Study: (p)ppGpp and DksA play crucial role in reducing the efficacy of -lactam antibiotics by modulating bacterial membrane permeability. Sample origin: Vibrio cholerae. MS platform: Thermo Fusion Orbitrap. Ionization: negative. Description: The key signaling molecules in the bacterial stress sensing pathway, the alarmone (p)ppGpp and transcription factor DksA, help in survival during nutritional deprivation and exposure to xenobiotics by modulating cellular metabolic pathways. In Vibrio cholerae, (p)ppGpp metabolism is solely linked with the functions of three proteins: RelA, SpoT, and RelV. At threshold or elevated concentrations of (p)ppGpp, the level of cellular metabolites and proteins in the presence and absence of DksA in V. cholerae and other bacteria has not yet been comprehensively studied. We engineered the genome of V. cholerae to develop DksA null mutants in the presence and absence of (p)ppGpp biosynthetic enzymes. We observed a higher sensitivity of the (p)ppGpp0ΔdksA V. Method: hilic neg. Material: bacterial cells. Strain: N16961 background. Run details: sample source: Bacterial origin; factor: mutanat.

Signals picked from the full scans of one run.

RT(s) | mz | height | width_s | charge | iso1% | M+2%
86 | 282.809 | 7.9e3 | 12 | - | - | -
86 | 238.801 | 7.5e3 | 11 | - | - | -
86 | 359.078 | 6.4e3 | 12 | - | - | -
88 | 132.946 | 5.4e4 | 11 | - | - | -
88 | 91.004 | 1.7e4 | 32 | - | - | -
88 | 263.135 | 1.6e4 | 12 | - | - | -
88 | 378.007 | 1.6e4 | 14 | - | - | -
88 | 142.020 | 1.5e4 | 28 | - | - | -
88 | 160.941 | 1.4e4 | 11 | - | - | -
88 | 376.009 | 1.4e4 | 14 | - | - | -
88 | 119.017 | 1.4e4 | 32 | - | - | -
88 | 150.002 | 1.1e4 | 50 | - | - | -
88 | 71.014 | 1.1e4 | 30 | - | - | -
88 | 162.078 | 1.1e4 | 14 | - | - | -
88 | 106.041 | 9.8e3 | 37 | - | - | -
88 | 314.885 | 9.5e3 | 12 | - | - | -
88 | 129.019 | 8.6e3 | 21 | - | - | -
88 | 312.734 | 8.2e3 | 11 | - | - | -
88 | 187.010 | 8.0e3 | 11 | - | - | -
88 | 104.954 | 8.0e3 | 12 | - | - | -
88 | 91.030 | 8.0e3 | 39 | - | - | -
88 | 225.161 | 8.0e3 | 12 | - | - | -
88 | 178.815 | 7.6e3 | 9 | - | - | -
88 | 298.757 | 7.4e3 | 9 | - | - | -
88 | 390.661 | 7.1e3 | 11 | - | - | -
88 | 324.914 | 6.6e3 | 12 | - | - | -
88 | 124.001 | 5.9e3 | 9 | - | - | -
88 | 386.666 | 5.0e3 | 9 | - | - | -
88 | 177.845 | 4.8e3 | 12 | - | - | -
90 | 134.047 | 5.9e4 | 20 | - | - | -
90 | 354.142 | 2.0e4 | 16 | - | - | -
90 | 118.969 | 9.4e3 | 18 | - | - | -
90 | 116.080 | 7.5e3 | 41 | - | - | -
90 | 276.825 | 7.4e3 | 12 | - | - | -
90 | 280.812 | 7.3e3 | 14 | - | - | -
90 | 172.958 | 7.2e3 | 11 | - | - | -
90 | 116.072 | 6.4e3 | 32 | - | - | -
90 | 164.072 | 6.2e3 | 32 | - | - | -
90 | 170.970 | 5.9e3 | 9 | - | - | -
90 | 374.047 | 5.6e3 | 7 | - | - | -
